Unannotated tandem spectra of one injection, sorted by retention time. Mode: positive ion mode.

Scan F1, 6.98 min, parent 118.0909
117.957 | 230
118.088 | 999
118.113 | 124

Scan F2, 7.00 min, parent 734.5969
86.098 | 61
184.074 | 999
185.074 | 90
186.075 | 84
308.090 | 58
366.142 | 41
376.795 | 54
565.345 | 43
678.601 | 69
730.583 | 50
731.610 | 84
732.532 | 82
732.607 | 120

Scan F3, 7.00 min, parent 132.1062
86.099 | 581
111.020 | 999

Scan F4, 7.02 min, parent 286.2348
109.105 | 340
123.116 | 255
143.085 | 219
148.091 | 247
157.113 | 345
159.118 | 210
169.098 | 261
170.107 | 227
174.867 | 233
175.141 | 225
177.168 | 233
202.864 | 208
203.137 | 323
220.862 | 225
240.931 | 250
243.185 | 334
244.875 | 219
249.252 | 216
255.205 | 999
256.208 | 469
279.896 | 354
281.899 | 300

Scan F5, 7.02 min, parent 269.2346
81.067 | 801
95.082 | 447
107.083 | 999
108.092 | 114
109.105 | 425
119.080 | 455
135.117 | 429
145.097 | 298
145.113 | 311
154.083 | 421
157.041 | 351
161.134 | 399
163.139 | 464
166.164 | 241
167.179 | 153
187.136 | 442
188.021 | 565
199.150 | 793
207.022 | 258
207.207 | 351

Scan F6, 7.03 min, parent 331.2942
133.043 | 212
194.018 | 329
196.037 | 62
198.854 | 246
202.182 | 298
236.890 | 246
239.226 | 455
239.245 | 284
240.228 | 192
253.873 | 154
265.897 | 233
271.040 | 41
313.262 | 999
313.302 | 157
314.275 | 175
329.144 | 168
329.206 | 280
329.246 | 260
331.297 | 380

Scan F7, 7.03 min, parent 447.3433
171.142 | 999
175.109 | 104
178.002 | 125
184.081 | 114
189.008 | 107
197.088 | 65
215.994 | 97
217.030 | 142
233.060 | 91
241.035 | 91
265.857 | 77
275.069 | 142
345.237 | 84
352.708 | 134
354.180 | 72
357.995 | 93
369.344 | 109
375.144 | 93
382.185 | 78
384.717 | 97
396.196 | 63
408.224 | 107

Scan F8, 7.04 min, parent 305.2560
121.096 | 737
135.123 | 368
151.151 | 403
154.099 | 358
165.084 | 303
177.162 | 343
184.095 | 293
193.125 | 308
201.156 | 479
233.219 | 454
239.946 | 303
259.191 | 308
262.980 | 353
271.230 | 328
280.901 | 61
281.009 | 454
287.237 | 999

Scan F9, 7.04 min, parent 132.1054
86.094 | 999
100.013 | 655
103.935 | 513
110.008 | 310
112.020 | 965
114.956 | 500
116.976 | 486

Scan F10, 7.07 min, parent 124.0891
123.092 | 288
124.041 | 339
124.059 | 153
124.090 | 999

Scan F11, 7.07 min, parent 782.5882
184.071 | 999
197.088 | 75
235.084 | 41
251.120 | 54
383.319 | 60
399.293 | 53
433.306 | 74
485.881 | 47
500.777 | 52
552.819 | 41
577.491 | 114
599.513 | 51
600.492 | 43
658.769 | 78
714.705 | 63
721.944 | 48
780.566 | 67
780.890 | 46
782.583 | 172

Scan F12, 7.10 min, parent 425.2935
95.082 | 846
169.019 | 658
187.976 | 963
227.132 | 869
239.089 | 705
243.075 | 940
254.064 | 470
273.837 | 399
338.169 | 928
358.196 | 670
359.326 | 235
361.205 | 493
363.210 | 705
390.111 | 999
391.364 | 776
397.229 | 658
401.941 | 634
404.783 | 517

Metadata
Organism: Homo sapiens
Instrument: maXis
Preparation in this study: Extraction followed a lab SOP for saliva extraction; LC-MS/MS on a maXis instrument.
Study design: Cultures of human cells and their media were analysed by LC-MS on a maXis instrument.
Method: maXis
Material: cell culture
Data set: Human cell cultures
